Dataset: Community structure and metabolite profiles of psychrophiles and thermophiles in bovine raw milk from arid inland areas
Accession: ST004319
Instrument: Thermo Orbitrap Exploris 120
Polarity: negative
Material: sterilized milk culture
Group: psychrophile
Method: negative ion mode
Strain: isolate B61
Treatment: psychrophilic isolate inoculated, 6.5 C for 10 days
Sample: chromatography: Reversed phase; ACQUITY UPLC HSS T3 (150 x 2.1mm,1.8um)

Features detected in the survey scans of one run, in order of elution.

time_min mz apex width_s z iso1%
5.76 419.051 2.0e4 2 - -
5.77 437.222 1.5e5 2 1 28
5.77 173.829 5.3e4 22 - -
5.77 193.087 4.1e4 3 - -
5.77 313.181 3.3e4 2 - -
5.77 350.247 2.2e4 2 - -
5.77 422.206 2.1e4 2 - -
5.77 728.643 1.8e4 2 - -
5.77 323.190 3.4e4 2 - -
5.77 883.333 3.0e4 1 - -
5.77 515.218 2.6e4 5 - -
5.77 531.297 2.5e4 2 - -
5.77 642.269 1.9e4 2 - -
5.78 409.235 1.3e5 5 1 22
5.78 823.366 8.4e4 2 1 48
5.78 341.306 8.2e4 12 - -
5.78 185.082 3.0e4 3 - -
5.78 551.381 3.0e4 3 - -
5.78 339.327 2.7e4 3 - -
5.78 423.182 2.3e4 2 - -
5.78 360.276 5.8e4 3 - -
5.78 796.480 5.5e4 2 1 53
5.78 345.265 4.2e4 6 - -
5.78 772.481 3.9e4 1 - -
5.78 256.073 3.0e4 6 - -
5.78 155.994 2.7e4 5 - -
5.78 277.181 2.6e4 5 - -
5.78 807.594 2.4e4 2 - -
5.78 692.541 2.1e4 2 - -
5.78 144.927 2.0e4 4 - -
5.79 700.440 1.2e5 2 1 47
5.79 118.927 7.7e4 21 - -
5.79 585.082 5.5e4 6 1 37
5.79 122.000 2.7e4 20 - -
5.79 674.516 2.5e4 2 - -
5.79 278.221 2.4e4 3 - -
5.79 215.877 2.3e4 4 - -
5.79 697.393 4.3e4 3 - -
5.79 567.078 3.6e4 3 - -
5.79 342.310 2.8e4 3 - -
5.79 300.999 2.3e4 2 - -
5.79 355.224 2.2e4 6 - -
5.79 303.201 2.2e4 3 - -
5.79 367.122 2.1e4 2 - -
5.79 785.475 1.2e5 2 1 47
5.79 475.199 4.6e4 8 - -
5.79 555.103 4.1e4 3 - -
5.79 300.966 3.2e4 3 - -
5.79 891.402 3.2e4 3 - -
5.79 323.223 2.6e4 3 - -
5.79 394.018 2.4e4 3 - -
5.80 565.081 1.3e5 3 - -
5.80 525.116 1.0e5 42 - -
5.80 855.423 8.7e4 3 1 47
5.80 548.299 3.8e4 2 - -
5.80 714.454 3.7e4 2 - -
5.80 527.291 2.3e4 4 - -
5.80 497.290 2.0e4 2 - -
5.80 697.482 2.0e4 2 - -
5.80 456.028 8.7e4 21 - -
5.80 816.506 8.6e4 2 1 46
5.80 647.041 7.5e4 3 - -
5.80 843.392 6.3e4 2 1 63
5.80 675.035 6.0e4 2 - -
5.80 541.179 4.4e4 2 - -
5.80 490.187 3.7e4 2 - -
5.80 647.316 3.0e4 11 - -
5.80 113.025 2.9e4 6 - -
5.80 515.061 2.6e4 3 - -
5.80 835.619 2.5e4 5 - -
5.81 600.391 3.6e4 2 - -
5.81 489.062 3.0e4 2 - -
5.81 258.052 2.6e4 3 - -
5.81 173.042 2.1e4 2 - -
5.81 725.070 2.0e4 2 - -
5.81 182.010 1.9e4 3 - -
5.81 399.276 3.3e4 7 - -
5.81 134.047 3.1e4 55 - -
5.81 138.890 2.5e4 6 - -
5.81 429.197 1.9e4 2 - -
5.81 743.339 1.9e4 3 - -
5.82 889.496 4.3e4 3 - -
5.82 349.206 3.8e4 2 - -
5.82 512.100 3.4e4 6 - -
5.82 447.242 2.4e4 2 - -
5.82 891.177 3.9e4 5 - -
5.82 539.128 3.7e4 4 - -
5.82 700.495 2.1e4 3 - -
5.82 127.898 2.0e4 1 - -
5.83 884.539 3.0e4 2 - -
5.83 582.034 2.7e4 8 - -
5.83 381.208 2.2e4 5 - -
5.83 468.124 2.2e4 2 - -
5.83 902.520 1.9e4 2 - -
5.83 258.999 3.8e4 9 - -
5.83 955.578 3.7e4 1 - -
5.83 695.467 2.7e4 9 - -
5.83 533.228 2.7e4 3 - -
5.83 349.008 2.3e4 3 - -
5.84 860.536 2.0e5 2 1 65
5.84 341.270 3.9e4 3 - -
5.84 329.153 2.7e4 5 - -
5.84 509.289 1.6e5 3 1 25
5.84 544.103 6.5e4 27 - -
5.84 553.271 4.7e4 1 - -
5.84 737.131 3.7e4 3 - -
5.84 659.336 3.3e4 1 - -
5.84 377.086 3.1e4 10 - -
5.84 407.187 2.9e4 8 - -
5.84 773.336 2.8e4 1 - -
5.84 506.121 2.7e4 2 - -
5.84 196.985 2.6e4 2 - -
5.84 547.076 1.9e4 5 - -
5.84 280.237 1.9e4 3 - -
5.84 767.555 1.8e4 1 - -
5.85 965.399 2.0e5 2 1 75
5.85 947.389 1.9e5 2 1 68
5.85 115.921 1.4e5 58 - -
5.85 653.303 9.8e4 2 1 35
5.85 489.131 8.9e4 3 - -
5.85 211.134 6.9e4 2 - -
5.85 817.559 5.5e4 2 1 56
5.85 247.134 4.2e4 2 - -
5.85 906.344 3.7e4 2 - -
5.85 570.261 3.6e4 1 - -
5.85 905.343 3.6e4 1 - -
5.85 699.498 3.1e4 2 - -
5.85 334.051 2.6e4 3 - -
5.85 325.239 2.6e4 6 - -
5.85 369.176 2.5e4 1 - -
5.85 713.131 2.1e4 3 - -
5.85 449.174 1.7e5 2 1 20
5.85 547.284 1.4e5 2 1 38
5.85 389.291 5.6e4 7 - -
5.85 513.122 4.3e4 2 - -
5.85 543.241 3.8e4 2 - -
5.85 194.912 2.9e4 2 - -
5.85 271.120 2.8e4 7 - -
5.85 845.377 2.7e4 2 - -
5.85 623.257 2.6e4 3 - -
5.85 173.958 2.6e4 4 - -
5.85 930.610 2.4e4 7 - -
5.85 373.046 2.3e4 2 - -
5.85 718.613 2.1e4 8 - -
5.86 315.197 2.7e4 3 - -
5.86 112.988 2.3e4 5 - -
5.86 411.385 2.3e4 2 - -
5.86 599.044 5.2e4 13 - -
5.86 602.072 4.4e4 34 - -
5.86 735.422 3.0e4 2 - -
5.86 528.183 2.9e4 6 - -
5.86 522.066 2.9e4 13 - -
5.86 237.917 2.9e4 4 - -
5.86 743.544 2.4e4 5 - -
5.87 457.025 1.3e5 34 - -
5.87 482.047 9.6e4 21 - -
5.87 619.347 7.0e4 2 - -
5.87 455.115 3.8e4 2 - -
5.87 497.290 3.7e4 3 - -
5.87 588.328 3.0e4 3 - -
5.87 753.534 2.8e4 7 - -
5.87 353.215 2.6e4 2 - -
5.87 395.266 2.6e4 8 - -
5.87 185.082 2.1e4 2 - -
5.87 767.116 2.0e4 1 - -
5.87 196.910 1.8e4 4 - -
5.87 592.328 1.0e5 3 1 42
5.87 299.027 5.7e4 3 - -
5.87 674.288 5.1e4 2 - -
5.87 545.079 3.5e4 9 - -
5.87 375.079 3.2e4 3 - -
5.87 631.091 2.9e4 2 - -
5.87 905.542 2.8e4 7 - -
5.87 118.933 2.5e4 7 - -
5.88 656.113 1.6e5 3 1 26
5.88 711.053 5.5e4 2 - -
5.88 487.115 2.7e4 3 - -
5.88 437.147 2.5e4 3 - -
5.88 856.663 2.2e4 5 - -
5.88 739.048 9.2e4 2 1 27
5.88 702.511 2.8e4 4 - -
5.88 173.042 2.7e4 3 - -
5.88 602.357 2.7e4 1 - -
5.88 692.137 2.7e4 2 - -
5.88 699.498 2.6e4 2 - -
5.88 875.673 2.1e4 6 - -
5.88 236.106 1.9e4 5 - -
5.89 629.094 6.7e4 3 - -
5.89 114.056 1.9e4 2 - -
5.89 323.223 7.2e4 3 - -
5.89 325.019 5.7e4 5 - -
5.89 179.108 3.8e4 3 - -
5.89 367.216 2.3e4 1 - -
5.89 397.202 2.2e4 6 - -
5.89 359.084 2.1e4 2 - -
5.90 345.032 7.2e4 3 - -
5.90 424.178 4.6e4 4 - -
5.90 196.985 2.6e4 4 - -
5.90 183.030 2.3e4 1 - -
5.90 182.010 2.1e4 3 - -
